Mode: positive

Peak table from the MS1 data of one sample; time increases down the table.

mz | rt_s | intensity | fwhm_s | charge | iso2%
446.346 | 960 | 5.9e1 | 5 | - | -
375.265 | 960 | 5.0e1 | 6 | - | -
492.246 | 960 | 4.9e1 | 4 | - | -
704.664 | 960 | 4.8e1 | 9 | - | -
480.428 | 960 | 1.4e2 | 32 | - | -
660.415 | 960 | 1.2e2 | 3 | 1 | -
664.636 | 960 | 8.9e1 | 14 | - | -
631.554 | 960 | 7.8e1 | 5 | - | -
453.391 | 960 | 7.8e1 | 6 | - | -
365.279 | 960 | 6.5e1 | 10 | - | -
700.520 | 960 | 6.1e1 | 9 | - | -
429.310 | 960 | 5.3e1 | 4 | - | -
528.533 | 960 | 5.2e1 | 3 | - | -
593.556 | 961 | 1.5e2 | 16 | - | -
200.160 | 961 | 1.1e2 | 7 | - | -
617.553 | 961 | 9.0e1 | 15 | - | -
597.475 | 961 | 6.7e1 | 7 | - | -
716.514 | 961 | 5.8e1 | 7 | - | -
275.266 | 961 | 5.5e1 | 7 | - | -
509.365 | 961 | 5.4e1 | 4 | - | -
392.306 | 961 | 5.4e1 | 5 | - | -
622.449 | 961 | 4.3e1 | 4 | - | -
553.525 | 961 | 1.5e2 | 46 | - | -
526.512 | 961 | 1.4e2 | 10 | - | -
438.374 | 961 | 1.4e2 | 7 | - | -
607.557 | 961 | 1.3e2 | 5 | - | -
584.479 | 961 | 1.2e2 | 17 | - | -
516.430 | 961 | 8.9e1 | 13 | - | -
657.552 | 961 | 8.2e1 | 5 | - | -
678.645 | 961 | 8.0e1 | 12 | - | -
611.499 | 961 | 7.1e1 | 5 | - | -
702.649 | 961 | 5.2e1 | 4 | - | -
341.272 | 961 | 4.5e1 | 8 | - | -
644.450 | 961 | 4.3e1 | 4 | - | -
616.441 | 962 | 9.8e1 | 3 | - | -
450.381 | 962 | 7.3e1 | 7 | - | -
541.410 | 962 | 7.1e1 | 4 | - | -
649.614 | 962 | 6.1e1 | 6 | - | -
623.609 | 962 | 5.7e1 | 6 | - | -
514.507 | 962 | 5.6e1 | 6 | - | -
